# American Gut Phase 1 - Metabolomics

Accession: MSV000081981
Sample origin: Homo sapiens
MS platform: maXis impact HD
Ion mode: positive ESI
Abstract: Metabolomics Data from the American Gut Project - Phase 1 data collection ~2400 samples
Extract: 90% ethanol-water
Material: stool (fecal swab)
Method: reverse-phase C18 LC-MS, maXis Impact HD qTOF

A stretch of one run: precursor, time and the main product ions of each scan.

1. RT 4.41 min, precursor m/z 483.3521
117.0897 999
161.1344 247
175.1343 708
233.1731 179
252.1467 223
269.1920 868
271.2034 689
287.1475 194
292.2196 218
309.2238 189
379.2563 330
408.2829 184
410.3020 267
426.3058 625
428.3120 383
435.9857 179
481.1929 534
481.2643 417

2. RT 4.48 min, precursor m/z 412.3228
85.0267 105
121.0973 122
129.0741 146
131.0850 211
133.0681 126
135.0906 184
136.1016 150
138.1328 112
163.1109 109
195.1354 105
213.0713 95
216.0357 109
313.1446 166
359.2302 211
369.1059 109
410.2093 235
410.2571 200
412.3200 999

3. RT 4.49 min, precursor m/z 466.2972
86.0305 35
121.1043 37
126.0181 80
149.1319 45
163.1131 34
196.1128 236
197.1121 76
208.0618 32
224.1062 37
239.1715 33
251.0840 29
252.1384 999
253.1408 282
307.2035 33
345.2685 31
463.2116 130
464.2202 228
466.2955 127

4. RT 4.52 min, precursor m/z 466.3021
98.0597 44
125.0972 50
126.0213 114
177.1264 48
196.1135 239
197.1124 140
209.0779 38
224.1060 48
252.1390 999
253.1451 274
254.1393 53
341.2804 79
342.2885 45
376.1948 46
463.2241 128
463.2778 66
464.2199 94
466.3024 333

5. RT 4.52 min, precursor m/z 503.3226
142.0498 135
151.0773 135
155.1005 135
159.1152 181
161.1317 194
177.0439 132
192.1029 141
271.2042 581
301.1533 141
397.2733 188
426.3034 261
442.2921 427
443.2949 138
467.2907 166
486.3249 547
488.2750 329
501.2673 181
503.3211 999

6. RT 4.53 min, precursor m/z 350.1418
99.0831 47
115.0489 31
118.0715 30
119.0858 999
120.0899 113
124.0715 32
135.1204 36
142.0354 31
146.0283 57
215.1015 30
232.0629 44
247.9331 44
249.1135 30
295.1212 34
303.0807 34
315.2344 41
334.2184 52
350.1422 325

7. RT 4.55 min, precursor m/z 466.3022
117.0754 102
118.0668 64
126.0177 42
146.0623 45
178.0901 43
196.1137 471
197.1182 130
208.0651 51
217.1953 39
224.1062 75
241.1970 38
252.1378 999
253.1412 289
281.1458 39
341.2756 75
463.2171 116
464.2196 182
466.2960 309

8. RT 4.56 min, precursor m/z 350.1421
91.0518 23
111.0460 24
119.0858 999
120.0892 114
121.0965 27
122.0258 36
163.0080 25
198.0221 35
199.1051 20
221.1672 25
232.0696 57
239.1152 28
299.1541 22
309.1581 23
332.1267 46
333.2644 23
348.1991 30
350.1415 224

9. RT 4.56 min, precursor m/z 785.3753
121.0987 115
316.1227 139
354.1469 142
358.1381 110
370.1273 236
371.1494 145
372.1418 999
373.1468 292
405.2181 238
419.2002 110
431.7654 150
495.2147 305
497.2276 407
498.2237 112
536.2014 123
660.2956 249
661.3023 217
785.3741 659

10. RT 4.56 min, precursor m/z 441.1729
93.0708 53
95.0887 38
114.0985 36
117.0714 49
121.0690 44
132.0668 57
143.0783 45
163.0606 43
163.0739 42
195.1144 81
196.1128 165
252.1386 999
253.1454 128
331.2617 44
368.1482 36
378.3168 36
407.2810 38
441.1696 76

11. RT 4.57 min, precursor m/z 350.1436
99.0826 71
112.0460 77
119.0870 999
120.0875 236
128.0219 63
137.0621 117
171.0072 61
173.0831 65
174.0253 81
201.1237 135
218.1885 75
227.1071 65
227.2022 89
229.0881 67
232.0625 99
285.1823 127
338.1136 81
350.1440 406

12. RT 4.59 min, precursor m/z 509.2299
133.0872 75
179.0702 67
201.1540 72
275.1373 82
276.1393 72
283.1251 67
289.1588 92
299.1437 200
334.1361 84
465.2628 90
472.5305 63
488.3252 103
491.2309 77
506.3471 112
507.1870 82
507.2936 134
507.4007 90
509.2266 999

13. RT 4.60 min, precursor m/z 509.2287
141.0934 57
161.0567 59
185.1195 57
199.1387 65
273.1249 50
275.1370 86
289.1578 106
299.1474 97
317.1390 50
353.1840 57
377.1974 70
422.1923 55
474.7323 50
491.2247 57
493.2189 58
506.3138 61
507.3084 75
509.2295 999

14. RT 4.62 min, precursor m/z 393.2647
94.0651 46
95.0800 52
193.1616 58
232.0730 45
268.0096 55
281.0230 48
294.3158 54
304.1235 45
314.2176 43
333.2381 60
346.2350 42
348.9904 48
349.2322 49
349.6720 55
352.1746 63
356.2689 51
391.2406 85
393.2611 999

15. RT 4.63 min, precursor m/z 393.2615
102.0668 82
149.0246 67
173.0849 54
175.1086 69
185.0999 54
187.0468 50
189.1241 57
201.0615 55
227.1447 61
229.1218 59
313.2059 65
353.1767 55
376.2946 75
382.7109 50
391.1122 180
391.1974 84
391.3260 122
393.2631 999

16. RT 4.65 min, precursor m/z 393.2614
122.0749 97
124.0758 173
143.1109 101
146.1732 70
173.1294 70
199.1158 61
211.1125 66
307.2878 77
312.1353 88
323.0769 66
331.6759 110
353.1335 72
361.2446 66
372.1447 189
391.1139 158
391.2086 61
391.2539 116
393.2601 999

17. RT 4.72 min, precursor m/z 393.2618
109.1034 93
131.0826 96
161.1020 120
186.0992 107
228.9858 96
229.0531 104
265.1338 115
293.1540 88
298.7197 102
314.8665 110
329.1720 85
334.2479 88
354.6609 115
371.1887 91
384.2085 102
391.1938 88
391.2477 208
393.2601 999

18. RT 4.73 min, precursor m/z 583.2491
210.1150 101
225.1096 138
229.1199 113
237.0957 140
238.1082 138
253.1363 286
254.1375 124
269.1338 113
283.1058 105
297.1265 702
299.1393 155
343.1305 387
350.2076 103
510.2267 109
541.2290 107
567.2631 190
581.3377 124
583.2566 999

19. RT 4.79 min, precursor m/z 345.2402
102.0932 41
118.0649 43
126.0515 42
157.1081 42
163.0685 48
174.0715 61
177.0483 42
190.0483 57
200.0923 62
228.2316 68
241.1518 42
251.1914 65
285.1987 68
298.8273 43
328.0647 60
329.2014 53
343.2199 56
345.2385 999

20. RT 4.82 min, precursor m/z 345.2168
138.0600 284
141.1290 260
146.0648 398
162.0515 292
168.1417 300
171.9907 292
179.0706 227
184.0732 479
207.0647 430
219.1213 260
261.3051 292
284.1970 390
285.1976 860
310.1853 552
327.2009 235
327.2382 292
343.2095 999
343.2783 260

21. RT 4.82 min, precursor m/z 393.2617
93.0695 71
121.0662 67
124.0785 82
135.0853 58
164.0815 77
178.8249 71
216.0668 59
254.1991 94
257.2015 67
266.1658 61
290.1748 59
305.2040 71
312.2982 67
357.2303 65
369.0208 100
377.2687 61
391.2399 121
393.2592 999

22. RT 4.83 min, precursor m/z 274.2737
109.1022 45
115.0506 30
135.0430 39
143.0466 32
146.1043 32
160.0408 44
160.0870 34
162.0110 47
194.1327 50
215.1035 32
223.1211 44
233.1089 52
235.0931 41
245.1218 46
251.1132 32
252.1349 77
255.1860 30
274.2767 999

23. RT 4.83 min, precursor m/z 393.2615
81.0707 45
90.9739 42
155.0690 54
162.1144 42
177.0641 54
187.0716 42
225.1534 40
227.1074 44
245.9346 42
250.1361 51
255.0491 44
317.2070 39
326.1537 39
330.0543 45
333.2381 45
339.1622 44
391.2401 119
393.2619 999

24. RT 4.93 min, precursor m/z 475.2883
149.0939 23
171.1411 18
210.1270 227
211.1329 40
224.0943 28
229.1564 15
238.1230 23
239.1250 16
259.0001 16
266.1539 739
267.1601 115
472.3475 19
473.1790 16
473.2819 17
475.2883 999

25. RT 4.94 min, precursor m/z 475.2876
167.0897 23
171.1332 21
210.1287 438
211.1329 50
212.1365 21
238.1236 48
266.1549 995
267.1580 124
473.3124 23
475.2873 999

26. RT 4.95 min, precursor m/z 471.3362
123.0794 32
132.0879 29
133.0898 46
145.0199 25
171.1382 999
172.1413 154
173.1028 26
206.9030 32
213.1247 29
220.1860 34
266.1572 52
352.2878 39
410.1799 31
412.3178 39
413.3356 26
453.3103 158
454.3052 116
468.2676 44

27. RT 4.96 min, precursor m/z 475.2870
194.0994 29
210.1278 385
211.1324 35
238.1263 28
266.1536 999
267.1586 113
475.2881 403

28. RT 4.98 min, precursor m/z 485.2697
121.0995 141
137.0991 94
157.1002 146
162.1112 999
163.1194 269
171.1383 352
191.1433 117
200.1546 97
201.1002 91
229.1187 115
277.2091 107
289.2118 128
324.1730 115
382.1785 112
423.0632 149
426.1954 681
427.1946 164
485.2711 832

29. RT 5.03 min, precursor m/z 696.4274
86.1016 59
120.0899 59
167.0707 56
177.0564 61
221.0656 61
344.1664 55
349.1862 63
361.1088 111
400.2422 58
413.0951 67
429.1637 64
551.3047 152
591.1824 56
634.6822 58
637.3770 70
667.4152 70
676.3400 55
696.4210 999

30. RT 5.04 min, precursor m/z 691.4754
87.0536 60
89.0607 140
133.0834 137
143.0766 60
166.0920 64
171.1375 999
172.1390 331
176.1082 58
188.9879 61
221.1362 82
231.0632 64
245.1887 71
283.1967 64
288.6810 68
391.1131 71
673.4390 130
688.9412 101
691.4656 338
